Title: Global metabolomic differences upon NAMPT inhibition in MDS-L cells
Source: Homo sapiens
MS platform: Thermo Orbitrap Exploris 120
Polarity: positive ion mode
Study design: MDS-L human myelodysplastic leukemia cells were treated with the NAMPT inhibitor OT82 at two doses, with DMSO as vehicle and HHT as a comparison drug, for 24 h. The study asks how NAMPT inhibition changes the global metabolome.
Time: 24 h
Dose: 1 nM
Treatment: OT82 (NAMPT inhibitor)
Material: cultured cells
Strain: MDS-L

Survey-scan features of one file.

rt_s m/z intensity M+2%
135 159.969 1.7e5 -
135 186.981 8.6e4 -
135 77.999 7.4e4 -
135 249.182 5.4e4 -
135 125.071 4.6e4 -
135 368.301 4.1e4 -
135 164.930 3.5e4 -
135 187.148 3.4e4 -
135 367.246 2.8e4 -
135 194.118 2.7e4 -
135 488.301 7.4e4 -
135 129.128 4.6e4 -
135 223.169 4.4e4 -
135 830.568 3.8e4 -
135 227.200 2.9e4 -
136 414.241 4.6e5 -
136 474.285 1.7e5 -
136 369.183 1.3e5 -
136 386.209 1.1e5 -
136 269.165 9.3e4 -
136 446.254 6.9e4 -
136 850.555 6.1e4 -
136 465.225 5.7e4 -
136 768.590 5.4e4 -
136 680.481 5.1e4 -
136 361.233 3.6e4 -
136 136.062 3.6e4 -
136 540.411 3.1e4 -
136 707.542 2.9e4 -
136 116.144 2.9e4 -
136 209.013 2.8e4 -
136 391.165 2.2e5 -
136 450.217 1.8e5 39
136 427.141 1.6e5 -
136 193.122 1.1e5 -
136 724.528 6.7e4 -
136 550.270 5.9e4 -
136 806.567 5.0e4 -
136 804.552 4.8e4 -
136 299.258 4.6e4 -
136 112.520 4.0e4 -
136 371.277 3.6e4 -
136 277.177 2.9e4 -
136 209.154 1.4e5 -
136 182.009 1.1e5 -
136 149.060 7.6e4 -
136 199.169 7.4e4 -
136 781.556 5.4e4 -
136 429.138 4.4e4 -
136 527.194 4.2e4 -
136 663.454 4.0e4 -
136 785.589 3.8e4 -
136 230.212 3.4e4 -
136 473.345 3.3e4 -
136 405.159 3.1e4 -
136 772.585 2.9e4 -
136 783.069 2.7e4 -
136 113.071 4.1e5 -
136 83.061 3.2e5 -
136 326.378 1.9e5 -
136 323.123 4.3e4 -
136 291.193 4.0e4 -
136 111.117 3.8e4 -
136 420.764 3.2e4 -
137 755.540 6.4e4 -
137 314.269 3.0e4 -
137 502.317 1.3e5 -
137 570.238 6.3e4 -
137 480.244 4.5e4 -
137 547.162 3.2e4 -
137 85.076 4.2e5 -
137 444.275 8.0e4 -
137 111.092 7.2e4 -
137 421.199 4.6e4 -
137 316.248 3.7e4 -
138 548.290 4.7e4 -
138 344.280 4.5e4 -
138 284.331 1.5e5 -
138 444.251 1.3e5 -
138 327.214 1.1e5 -
138 421.175 6.5e4 -
138 385.293 2.8e4 -
138 321.204 1.9e5 -
138 602.448 3.2e4 -
138 430.259 2.5e5 -
138 455.160 1.5e5 33
138 251.128 9.2e4 -
138 433.178 8.5e4 -
138 450.204 8.2e4 -
138 449.294 4.9e4 -
138 558.422 4.2e4 -
138 333.204 3.6e4 -
138 350.290 3.5e4 -
139 407.183 3.5e5 -
139 159.969 7.8e4 -
139 423.157 4.5e4 -
139 380.350 4.2e4 -
139 178.068 3.8e4 -
139 319.224 6.4e4 -
139 514.395 5.5e4 -
139 419.183 3.6e5 -
139 414.228 3.5e5 -
139 99.055 2.7e5 -
139 397.201 1.1e5 -
139 470.369 8.0e4 -
139 342.300 7.1e4 -
139 263.128 4.3e4 -
139 475.324 3.7e4 -
139 440.243 3.3e4 -
140 342.337 1.8e5 -
140 426.343 5.9e4 -
140 83.061 3.5e5 -
140 209.154 1.5e5 -
140 111.092 8.8e4 -
140 431.298 6.4e4 -
140 408.363 5.9e4 -
140 99.014 5.5e4 -
140 194.154 3.4e4 -
140 387.272 1.1e5 -
140 685.436 1.1e5 12
140 217.105 8.6e4 -
140 382.316 6.3e4 -
140 314.342 3.6e4 -
140 343.246 1.3e5 -
140 338.290 5.3e4 -
140 366.321 4.1e4 -
140 391.165 3.7e4 -
140 243.136 3.3e4 -
140 321.263 3.1e4 -
141 708.512 2.0e5 -
141 299.219 1.9e5 -
141 358.295 1.8e5 -
141 384.230 1.2e5 -
141 322.295 9.3e4 -
141 277.237 4.9e4 -
141 361.154 3.9e4 -
141 294.264 3.9e4 -
141 267.172 2.6e5 -
141 368.352 2.2e5 -
141 312.230 1.3e5 -
141 241.177 8.7e4 -
141 289.154 7.7e4 -
141 219.196 4.5e4 -
141 230.140 3.2e4 -
141 309.326 9.5e4 -
141 235.169 6.5e4 -
141 356.352 3.0e4 -
141 159.969 6.1e4 -
142 90.009 6.3e4 -
142 99.014 9.0e4 -
142 80.948 7.5e4 -
142 200.201 3.9e4 -
142 363.372 4.5e5 -
142 330.264 1.2e5 -
142 440.421 9.8e4 -
142 179.093 9.7e4 -
142 163.098 9.3e4 -
142 162.104 8.9e4 -
142 388.212 7.2e4 -
142 708.170 4.6e4 -
142 163.075 4.5e4 -
142 161.082 4.4e4 -
142 131.035 3.0e4 -
142 702.214 2.9e4 -
142 187.126 2.8e4 -
143 198.185 8.9e4 -
143 754.719 6.3e4 -
143 141.102 4.7e4 -
143 134.095 3.9e4 -
143 242.096 3.4e4 -
143 80.037 2.4e5 -
143 67.042 1.1e5 -
143 128.904 7.1e4 -
143 167.093 5.6e4 -
143 508.857 5.4e4 -
143 90.216 5.4e4 -
143 765.724 5.3e4 -
143 160.074 5.1e4 -
143 134.097 4.5e4 -
143 360.009 4.3e4 -
143 243.942 4.1e4 -
143 133.905 3.7e4 -
143 338.342 3.2e4 -
143 383.204 9.5e4 -
143 159.969 5.5e4 -
143 430.389 3.9e4 -
143 90.507 3.5e4 -
143 459.356 3.5e4 -
144 399.251 4.8e5 -
144 444.309 2.0e5 -
144 488.873 1.4e5 -
144 707.170 1.0e5 -
144 268.300 8.4e4 -
144 108.068 6.7e4 -
144 221.154 5.9e4 -
144 74.060 5.0e4 -
144 100.510 4.0e4 -
144 148.087 3.6e4 -
144 428.373 8.6e4 -
144 209.946 4.8e4 -
